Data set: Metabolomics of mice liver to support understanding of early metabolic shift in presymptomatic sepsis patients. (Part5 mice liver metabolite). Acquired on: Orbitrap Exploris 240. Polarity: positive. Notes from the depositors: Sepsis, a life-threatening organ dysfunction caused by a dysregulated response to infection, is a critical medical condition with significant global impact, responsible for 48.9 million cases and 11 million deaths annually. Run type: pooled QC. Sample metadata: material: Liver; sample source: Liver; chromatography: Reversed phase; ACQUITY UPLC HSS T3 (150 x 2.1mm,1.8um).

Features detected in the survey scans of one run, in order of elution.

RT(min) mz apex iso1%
6.87 155.107 8.5e5 -
6.87 342.239 8.0e5 -
6.87 571.356 7.3e5 -
6.87 515.737 6.2e5 -
6.87 683.381 5.6e5 46
6.87 350.207 5.3e5 -
6.87 504.787 4.2e5 -
6.87 173.117 3.9e5 -
6.87 668.113 3.5e5 -
6.87 372.189 2.9e5 -
6.87 491.270 2.5e5 -
6.87 723.432 1.8e5 -
6.87 700.359 1.7e5 -
6.87 628.016 1.6e5 -
6.87 187.132 1.3e5 -
6.88 226.141 9.8e5 -
6.88 488.813 6.8e5 49
6.88 652.412 6.3e5 -
6.88 521.239 5.5e5 62
6.88 472.313 5.3e5 -
6.88 109.101 3.6e5 -
6.88 505.949 3.0e5 -
6.88 435.215 2.6e5 -
6.88 883.457 2.5e5 -
6.88 703.391 2.3e5 -
6.88 809.748 2.1e5 107
6.88 758.917 1.9e5 -
6.88 807.180 1.8e5 -
6.88 407.229 1.7e5 -
6.88 645.944 1.4e5 -
6.89 582.659 1.4e6 118
6.89 575.354 9.5e5 57
6.89 443.287 7.9e5 -
6.89 757.144 7.0e5 55
6.89 718.722 6.6e5 125
6.89 756.894 5.7e5 50
6.89 373.245 4.8e5 -
6.89 403.234 4.2e5 -
6.89 781.209 4.0e5 -
6.89 571.068 3.1e5 -
6.89 413.276 3.1e5 -
6.89 708.066 3.1e5 99
6.89 676.387 2.5e5 -
6.89 878.860 1.9e5 -
6.89 372.259 1.4e5 -
6.89 785.937 1.3e5 -
6.89 430.266 1.3e5 -
6.90 381.211 1.4e6 -
6.90 200.128 1.4e6 -
6.90 594.807 9.3e5 85
6.90 708.715 4.5e5 128
6.90 613.362 4.4e5 -
6.90 761.089 3.8e5 113
6.90 228.134 3.6e5 -
6.90 571.319 3.5e5 58
6.90 95.085 3.5e5 -
6.90 140.107 3.4e5 -
6.90 873.987 3.0e5 -
6.90 548.811 2.9e5 -
6.90 741.907 2.5e5 -
6.90 395.227 1.5e5 -
6.91 316.223 6.2e5 -
6.91 696.870 6.2e5 106
6.91 848.475 4.0e5 -
6.91 331.163 4.0e5 -
6.91 163.977 2.7e5 -
6.91 679.381 2.1e5 -
6.91 828.352 1.9e5 -
6.91 403.255 1.6e5 -
6.91 467.709 1.5e5 -
6.91 756.400 1.4e5 -
6.92 146.118 1.2e6 -
6.92 784.752 8.8e5 125
6.92 335.137 4.5e5 -
6.92 696.437 4.1e5 -
6.92 357.236 3.1e5 -
6.92 763.444 2.7e5 -
6.92 722.928 2.3e5 -
6.92 650.352 2.0e5 -
6.92 128.107 1.6e5 -
6.92 536.313 1.6e5 -
6.92 764.404 1.3e5 -
6.93 362.211 5.7e5 -
6.93 463.726 4.0e5 -
6.93 864.098 3.9e5 -
6.93 812.073 2.6e5 -
6.93 374.229 2.1e5 -
6.93 624.349 1.8e5 -
6.93 858.953 1.3e5 -
6.94 733.085 1.3e6 116
6.94 276.181 1.1e6 -
6.94 360.213 7.6e5 -
6.94 540.213 7.4e5 -
6.94 665.380 6.1e5 92
6.94 364.222 5.8e5 -
6.94 343.165 5.7e5 -
6.94 530.301 5.0e5 -
6.94 421.243 4.6e5 -
6.94 690.379 4.3e5 -
6.94 435.260 4.0e5 -
6.94 575.336 4.0e5 139
6.94 689.712 3.7e5 -
6.94 656.351 3.7e5 -
6.94 747.808 3.4e5 -
6.94 934.758 3.4e5 -
6.94 812.756 3.3e5 -
6.94 408.250 2.6e5 -
6.94 741.411 1.7e5 -
6.94 548.285 1.4e5 -
6.95 808.964 1.1e6 80
6.95 593.682 9.1e5 86
6.95 585.988 7.1e5 102
6.95 379.249 5.6e5 -
6.95 526.300 4.5e5 58
6.95 227.175 4.2e5 -
6.95 878.979 4.0e5 -
6.95 933.228 3.3e5 -
6.95 332.218 2.9e5 -
6.95 498.804 2.4e5 -
6.95 542.320 2.4e5 -
6.95 814.439 1.9e5 -
6.95 683.355 1.7e5 -
6.95 734.912 1.6e5 -
6.95 87.044 1.3e5 -
6.97 768.702 1.3e6 49
6.97 615.364 8.4e5 -
6.97 615.564 6.9e5 -
6.97 615.765 5.0e5 -
6.97 615.163 4.9e5 -
6.97 933.522 4.5e5 51
6.97 798.666 3.9e5 -
6.97 933.584 3.0e5 -
6.97 446.240 2.8e5 -
6.97 115.075 2.5e5 -
6.98 301.152 1.3e6 -
6.98 180.102 7.5e5 -
6.98 440.266 5.9e5 -
6.98 415.292 5.3e5 -
6.98 639.849 5.2e5 -
6.98 933.464 5.1e5 -
6.98 497.790 4.8e5 -
6.98 536.338 4.5e5 -
6.98 798.415 3.4e5 -
6.98 933.700 3.3e5 -
6.98 437.273 2.0e5 -
6.98 843.117 2.0e5 -
6.98 696.394 1.7e5 -
6.99 350.208 8.2e5 -
6.99 346.234 6.4e5 -
6.99 401.262 6.3e5 -
6.99 372.189 3.8e5 -
6.99 933.286 3.8e5 -
6.99 197.117 3.3e5 -
6.99 764.865 2.9e5 -
6.99 237.110 2.5e5 -
6.99 771.156 2.1e5 -
6.99 215.128 2.0e5 -
6.99 760.397 1.7e5 -
6.99 632.084 1.7e5 -
7.00 902.019 1.4e6 -
7.00 708.946 1.4e6 -
7.00 902.110 1.4e6 -
7.00 901.838 1.3e6 -
7.00 763.096 1.3e6 -
7.00 902.201 1.2e6 -
7.00 320.207 1.2e6 -
7.00 763.710 1.2e6 -
7.00 901.747 1.1e6 -
7.00 827.268 1.0e6 -
7.00 618.888 9.4e5 78
7.00 366.237 9.2e5 -
7.00 537.838 8.3e5 72
7.00 823.795 7.6e5 133
7.00 709.089 7.4e5 -
7.00 708.732 7.2e5 62
7.00 763.786 7.0e5 -
7.00 902.292 6.7e5 -
7.00 901.657 6.5e5 -
7.00 763.019 6.3e5 -
7.00 828.683 6.2e5 -
7.00 831.346 5.8e5 -
7.00 767.550 4.5e5 -
7.00 767.627 4.5e5 -
7.00 831.596 4.4e5 -
7.00 557.283 4.0e5 58
7.00 704.406 3.8e5 60
7.00 828.600 3.8e5 88
7.00 828.519 3.8e5 101
7.00 213.160 3.4e5 -
7.00 831.512 3.3e5 -
7.00 831.426 3.2e5 -
7.00 767.475 3.2e5 -
7.00 661.883 2.8e5 -
7.00 828.429 2.0e5 229
7.00 826.435 1.8e5 -
7.00 116.986 1.5e5 -
7.01 708.874 1.4e6 -
7.01 708.803 1.2e6 -
7.01 826.603 1.1e6 -
7.01 618.099 1.1e6 104
7.01 299.110 6.8e5 -
7.01 423.275 6.4e5 -
7.01 772.456 5.6e5 -
7.01 765.172 5.3e5 -
7.01 708.660 5.3e5 112
7.01 826.520 5.1e5 -
7.01 764.941 5.1e5 -
7.01 767.782 4.3e5 -
7.01 767.397 4.1e5 -
7.01 772.205 3.6e5 -
7.01 712.727 2.7e5 -
7.01 710.517 2.4e5 -
7.01 789.427 2.4e5 -
7.02 627.551 1.1e6 -
7.02 783.434 1.1e6 71
7.02 626.949 1.1e6 19
7.02 227.212 6.7e5 -
7.02 417.250 5.9e5 -
7.02 627.751 5.4e5 -
7.02 522.792 5.3e5 69
7.02 677.873 3.9e5 -
7.02 522.625 3.4e5 -
7.02 197.078 3.3e5 -
7.02 789.180 2.9e5 -
7.02 797.417 2.1e5 -
7.02 317.125 1.6e5 -
7.02 523.295 1.5e5 -
7.02 227.128 1.3e5 -
7.03 509.274 7.2e5 -
7.03 747.220 3.7e5 -
7.03 762.746 3.3e5 -
7.03 747.423 2.7e5 -
7.03 752.412 2.0e5 -
7.03 845.694 1.9e5 -
7.03 649.569 1.8e5 -
7.03 855.440 1.8e5 -
7.04 630.153 1.2e6 -
7.04 786.938 1.1e6 118
7.04 630.354 9.7e5 -
7.04 629.752 7.9e5 -
7.04 445.288 7.8e5 -
7.04 299.140 7.4e5 -
7.04 509.074 6.2e5 -
7.04 525.128 4.5e5 63
7.04 778.766 4.3e5 -
7.04 630.554 4.1e5 -
7.04 649.320 2.1e5 -
7.04 141.091 2.0e5 -
7.04 487.272 1.9e5 -
7.05 203.121 5.9e5 -
7.05 213.110 3.3e5 -
7.05 793.418 2.4e5 -
7.05 524.961 2.3e5 134
7.05 158.118 2.1e5 -
7.05 111.117 1.6e5 -
7.07 467.302 7.6e5 50
7.07 708.695 6.7e5 -
7.07 512.345 6.0e5 -
7.07 582.335 4.9e5 71
7.07 793.622 2.1e5 -
7.07 165.091 1.7e5 -
7.08 311.143 1.3e6 -
7.08 398.209 8.8e5 -
7.08 697.414 4.9e5 71
7.08 449.276 4.7e5 -
7.08 676.881 4.5e5 60
7.08 676.630 4.4e5 91
7.08 453.344 3.5e5 -
7.08 325.222 2.8e5 -
7.08 378.239 2.3e5 -
7.08 158.027 1.9e5 -
7.08 820.432 1.8e5 -
7.09 672.400 1.0e6 -
7.09 839.995 9.9e5 164
7.09 672.598 9.8e5 -
7.09 770.335 7.9e5 -
7.09 506.830 7.6e5 -
7.09 672.799 7.3e5 -
7.09 489.315 7.3e5 -
7.09 706.392 6.4e5 -
7.09 769.152 6.1e5 -
7.09 828.233 5.2e5 -
7.09 706.476 5.1e5 -
7.09 847.569 4.9e5 -
7.09 835.965 4.0e5 -
7.09 756.921 3.8e5 -
7.09 836.216 3.6e5 -
7.09 705.306 3.3e5 -
7.09 827.981 3.2e5 -
7.09 827.432 3.2e5 -
7.09 867.464 2.8e5 -
7.09 858.460 2.2e5 -
7.09 825.990 1.7e5 -
7.10 616.388 1.2e6 101
7.10 611.250 1.2e6 -
7.10 770.426 1.1e6 -
7.10 870.267 9.5e5 -
7.10 770.517 9.2e5 -
7.10 706.308 8.9e5 -
7.10 769.243 8.8e5 54
7.10 770.609 8.8e5 -
7.10 870.467 8.1e5 -
7.10 870.067 7.3e5 -
7.10 870.670 7.3e5 -
7.10 770.700 7.1e5 -
7.10 770.790 6.6e5 -
7.10 847.470 6.5e5 -
7.10 846.167 6.4e5 -
7.10 845.868 6.4e5 73
7.10 706.224 6.0e5 73
7.10 769.061 5.8e5 -
7.10 769.335 5.5e5 -
7.10 846.066 5.3e5 -
7.10 823.936 5.2e5 -
7.10 845.964 5.0e5 60
7.10 769.428 4.8e5 -
7.10 725.389 4.7e5 -
7.10 769.516 4.6e5 -
7.10 661.193 4.5e5 -
7.10 823.687 4.5e5 -
7.10 146.118 4.4e5 -
7.10 771.446 4.2e5 -
7.10 86.096 4.1e5 -
7.10 698.657 4.1e5 -
7.10 771.154 4.0e5 -
7.10 845.769 3.9e5 137
7.10 772.333 3.8e5 -
7.10 847.667 3.6e5 -
7.10 847.970 3.2e5 -
7.10 655.065 3.1e5 -
7.10 621.060 3.0e5 120
7.10 772.423 2.9e5 -
7.10 771.062 2.3e5 -
7.10 471.258 1.9e5 -
7.10 830.457 1.6e5 -
7.10 125.096 1.6e5 -
7.11 473.280 1.4e6 -
7.11 511.328 7.3e5 -
7.11 847.370 6.8e5 54
7.11 88.021 6.3e5 -
7.11 708.934 4.0e5 64
7.11 856.061 3.8e5 -
7.11 725.557 3.5e5 -
7.11 84.960 2.8e5 -
7.11 784.941 2.5e5 -
7.11 719.053 2.3e5 -
7.11 769.786 2.0e5 -
7.12 753.410 1.1e6 91
7.12 566.299 9.3e5 -
7.12 698.908 6.7e5 72
7.12 615.224 6.4e5 -
7.12 490.266 2.6e5 -
7.12 227.128 2.2e5 -
7.12 863.715 1.9e5 -
7.13 861.311 1.4e6 -
7.13 758.275 1.4e6 -
7.13 860.911 1.2e6 23
7.13 717.427 9.0e5 43
7.13 758.107 8.8e5 96
7.13 615.367 8.6e5 -
7.13 533.341 7.8e5 51
7.13 729.599 7.5e5 -
7.13 861.512 7.3e5 -
7.13 758.609 6.1e5 -
7.13 615.653 5.9e5 -
7.13 860.711 5.8e5 66
7.13 720.098 5.6e5 80
7.13 615.511 5.4e5 -
7.13 729.435 5.2e5 98
7.13 719.929 4.7e5 104
7.13 909.928 4.6e5 -
7.13 832.818 3.7e5 -
7.13 909.530 3.0e5 -
7.13 757.942 2.9e5 -
7.13 863.915 2.6e5 -
7.13 615.797 2.2e5 -
7.14 821.459 8.4e5 -
7.14 821.708 7.8e5 -
7.14 219.138 7.7e5 -
7.14 229.143 4.7e5 -
7.14 301.162 4.5e5 -
7.14 335.134 4.3e5 -
7.14 796.790 4.1e5 -
7.14 821.962 4.0e5 -
7.14 797.459 3.5e5 -
7.14 650.237 2.0e5 -
7.15 229.227 9.3e5 -
7.15 555.355 7.1e5 -
7.15 751.075 3.6e5 -
7.15 366.176 3.1e5 -
7.15 758.947 2.4e5 -
7.15 128.107 1.7e5 -
7.16 750.295 1.4e6 95
7.16 675.567 1.4e6 -
7.16 675.466 1.3e6 -
7.16 675.667 1.2e6 -
7.16 750.740 1.1e6 -
7.16 675.366 9.1e5 -
7.16 688.471 8.1e5 -
7.16 764.744 8.1e5 -
